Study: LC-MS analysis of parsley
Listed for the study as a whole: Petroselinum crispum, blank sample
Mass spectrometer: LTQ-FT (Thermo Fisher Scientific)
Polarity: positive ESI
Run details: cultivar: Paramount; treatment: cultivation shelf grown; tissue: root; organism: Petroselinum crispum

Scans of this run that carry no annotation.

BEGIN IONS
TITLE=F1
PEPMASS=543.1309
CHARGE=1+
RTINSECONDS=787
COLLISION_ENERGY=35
381.1121 100
363.1890 24
END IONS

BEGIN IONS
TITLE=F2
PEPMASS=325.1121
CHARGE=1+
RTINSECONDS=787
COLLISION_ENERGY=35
269.1923 100
268.1898 25
270.1973 9
289.8583 8
308.1570 4
213.1981 3
272.0945 2
288.9087 2
END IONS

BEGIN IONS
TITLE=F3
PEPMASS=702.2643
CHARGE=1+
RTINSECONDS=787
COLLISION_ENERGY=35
352.2401 100
379.1606 100
458.7282 63
296.7469 54
END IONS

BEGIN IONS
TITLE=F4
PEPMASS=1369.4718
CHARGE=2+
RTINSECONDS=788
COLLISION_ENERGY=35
1369.5776 100
1370.2738 49
END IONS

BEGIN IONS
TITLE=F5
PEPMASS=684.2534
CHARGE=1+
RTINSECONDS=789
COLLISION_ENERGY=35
419.3848 100
333.3071 72
END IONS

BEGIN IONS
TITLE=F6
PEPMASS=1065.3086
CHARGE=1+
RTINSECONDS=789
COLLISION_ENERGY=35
1006.9816 100
933.1307 47
END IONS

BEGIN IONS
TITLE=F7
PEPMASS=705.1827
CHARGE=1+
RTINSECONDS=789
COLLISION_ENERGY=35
543.2476 100
525.2321 27
381.0722 11
363.1826 6
END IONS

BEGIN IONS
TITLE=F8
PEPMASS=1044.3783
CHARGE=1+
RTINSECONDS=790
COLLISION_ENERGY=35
694.3672 100
764.6881 74
END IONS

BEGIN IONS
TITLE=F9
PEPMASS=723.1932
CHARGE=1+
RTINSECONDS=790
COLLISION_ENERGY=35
665.8052 100
705.0507 82
651.4627 60
500.5213 38
612.4617 24
562.4484 20
END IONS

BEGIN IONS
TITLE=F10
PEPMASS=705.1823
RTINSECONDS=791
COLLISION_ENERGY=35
543.2535 100
525.1955 24
381.1608 13
363.2588 6
END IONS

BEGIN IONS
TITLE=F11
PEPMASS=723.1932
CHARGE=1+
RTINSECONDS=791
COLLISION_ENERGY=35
652.5981 100
END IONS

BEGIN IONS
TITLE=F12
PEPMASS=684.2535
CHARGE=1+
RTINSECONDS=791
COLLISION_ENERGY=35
389.3214 100
END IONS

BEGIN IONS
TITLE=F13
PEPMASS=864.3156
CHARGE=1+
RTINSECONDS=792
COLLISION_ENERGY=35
863.7561 100
END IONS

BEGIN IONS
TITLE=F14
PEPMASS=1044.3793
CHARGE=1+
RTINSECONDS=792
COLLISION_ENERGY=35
1027.9094 100
END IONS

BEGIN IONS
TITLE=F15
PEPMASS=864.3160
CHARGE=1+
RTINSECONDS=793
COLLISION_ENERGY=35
804.2938 100
END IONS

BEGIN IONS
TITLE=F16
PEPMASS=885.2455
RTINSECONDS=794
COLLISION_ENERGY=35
375.2969 100
END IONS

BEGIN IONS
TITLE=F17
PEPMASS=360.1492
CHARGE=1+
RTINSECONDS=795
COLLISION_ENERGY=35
324.8827 100
342.9387 56
342.3259 19
306.7622 16
324.2012 16
289.0134 15
180.0207 6
198.0412 6
276.9371 5
258.8649 5
162.8976 5
127.0711 4
144.9712 4
288.3056 3
276.2177 3
END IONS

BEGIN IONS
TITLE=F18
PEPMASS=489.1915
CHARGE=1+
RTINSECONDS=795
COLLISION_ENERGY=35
147.1117 100
443.8487 47
279.0484 41
244.2323 22
470.2316 18
318.1032 16
308.9948 14
326.9949 11
471.4460 11
338.7049 9
333.2252 8
359.9824 8
END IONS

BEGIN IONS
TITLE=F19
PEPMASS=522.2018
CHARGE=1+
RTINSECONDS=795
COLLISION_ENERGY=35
298.2335 100
298.9448 29
505.8276 20
271.3039 12
324.8538 8
375.1846 5
288.0925 5
389.3935 3
504.6022 3
END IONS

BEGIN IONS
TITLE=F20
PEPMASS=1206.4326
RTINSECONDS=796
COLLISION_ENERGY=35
1205.8728 100
END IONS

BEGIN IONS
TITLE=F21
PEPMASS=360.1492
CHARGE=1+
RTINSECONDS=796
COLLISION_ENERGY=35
324.8601 100
342.9108 69
288.8571 18
342.2764 16
306.8444 12
324.0975 10
198.0204 9
180.0043 7
276.8069 5
163.0497 4
126.9183 4
258.9178 4
144.8640 4
323.2240 2
END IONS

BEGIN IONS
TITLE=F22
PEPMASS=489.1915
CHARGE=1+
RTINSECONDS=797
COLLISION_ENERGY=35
147.0707 100
338.3677 38
443.3217 19
216.8575 16
274.3290 15
284.0620 13
145.1082 10
470.5446 10
360.1542 8
401.2247 8
378.1123 6
END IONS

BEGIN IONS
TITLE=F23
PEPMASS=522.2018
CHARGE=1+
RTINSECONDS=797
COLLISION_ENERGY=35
505.3167 100
309.2384 75
343.9962 72
486.7658 66
163.0514 60
325.3868 53
379.2487 48
462.7636 44
326.0159 41
324.2194 33
488.1895 26
272.1183 17
END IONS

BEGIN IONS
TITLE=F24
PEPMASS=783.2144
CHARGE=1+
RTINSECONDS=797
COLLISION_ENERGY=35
531.8071 100
621.1231 56
423.1609 23
747.5967 20
764.9913 11
END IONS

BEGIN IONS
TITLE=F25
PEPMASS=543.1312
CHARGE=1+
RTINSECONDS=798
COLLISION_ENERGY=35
381.1340 100
363.1172 58
382.1591 22
364.1970 10
END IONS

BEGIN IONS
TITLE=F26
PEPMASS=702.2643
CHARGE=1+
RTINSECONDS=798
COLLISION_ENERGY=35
643.6507 100
628.7658 61
684.3563 40
END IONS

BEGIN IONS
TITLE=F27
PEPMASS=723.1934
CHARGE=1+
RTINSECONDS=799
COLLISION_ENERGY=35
706.5469 100
440.7907 64
END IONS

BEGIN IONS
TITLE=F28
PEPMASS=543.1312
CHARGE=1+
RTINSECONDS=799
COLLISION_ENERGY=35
381.1677 100
363.1059 54
382.2211 23
364.2708 14
END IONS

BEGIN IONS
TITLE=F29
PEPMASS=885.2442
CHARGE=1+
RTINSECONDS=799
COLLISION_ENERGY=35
380.3859 100
END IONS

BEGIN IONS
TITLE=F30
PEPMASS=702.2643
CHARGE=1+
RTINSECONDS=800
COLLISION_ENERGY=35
684.4219 100
END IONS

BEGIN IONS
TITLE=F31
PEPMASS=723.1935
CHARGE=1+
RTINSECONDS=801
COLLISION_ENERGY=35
500.6476 100
705.5339 43
618.3984 22
END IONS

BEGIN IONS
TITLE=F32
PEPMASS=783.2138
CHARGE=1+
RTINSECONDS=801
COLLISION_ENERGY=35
621.3168 100
531.8113 65
765.1218 32
654.6171 27
627.3136 26
END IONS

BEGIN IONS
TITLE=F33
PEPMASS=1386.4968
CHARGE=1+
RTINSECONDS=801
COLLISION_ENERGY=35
881.1112 100
END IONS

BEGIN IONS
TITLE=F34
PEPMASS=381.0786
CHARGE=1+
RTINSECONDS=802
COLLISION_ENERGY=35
201.0875 100
219.0684 98
220.0496 9
202.1515 9
339.3005 5
364.2099 3
END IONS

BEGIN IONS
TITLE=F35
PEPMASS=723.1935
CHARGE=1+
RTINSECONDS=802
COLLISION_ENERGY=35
556.1923 100
499.2315 76
END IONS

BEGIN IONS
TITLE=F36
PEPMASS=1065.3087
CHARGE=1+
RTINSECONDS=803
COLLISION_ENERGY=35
919.3873 100
920.5004 49
901.5435 34
844.4373 20
902.4236 14
698.5261 14
923.0981 8
717.4318 7
933.4243 7
609.1917 3
459.9521 3
1048.3087 2
884.5380 2
492.0622 2
END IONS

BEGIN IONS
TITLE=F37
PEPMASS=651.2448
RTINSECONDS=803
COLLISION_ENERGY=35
633.4868 100
489.2855 88
615.2289 36
272.8474 30
290.1531 27
632.8080 22
608.2186 20
470.9898 19
519.2424 15
END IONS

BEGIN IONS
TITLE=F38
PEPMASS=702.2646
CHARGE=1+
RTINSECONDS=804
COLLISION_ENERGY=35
543.3758 100
525.2231 51
381.0145 16
533.1178 14
362.1599 11
395.7781 8
584.2999 5
363.2564 2
END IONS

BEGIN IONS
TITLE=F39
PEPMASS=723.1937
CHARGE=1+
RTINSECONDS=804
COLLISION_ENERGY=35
551.3036 100
387.3464 92
563.2666 82
697.6208 38
389.1609 20
END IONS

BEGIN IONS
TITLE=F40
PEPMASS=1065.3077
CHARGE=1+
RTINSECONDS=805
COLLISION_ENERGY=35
919.3865 100
920.4585 33
902.3842 12
1047.6785 9
934.7036 7
844.2461 5
698.2528 5
901.4545 4
699.5238 2
878.0269 2
964.3745 2
END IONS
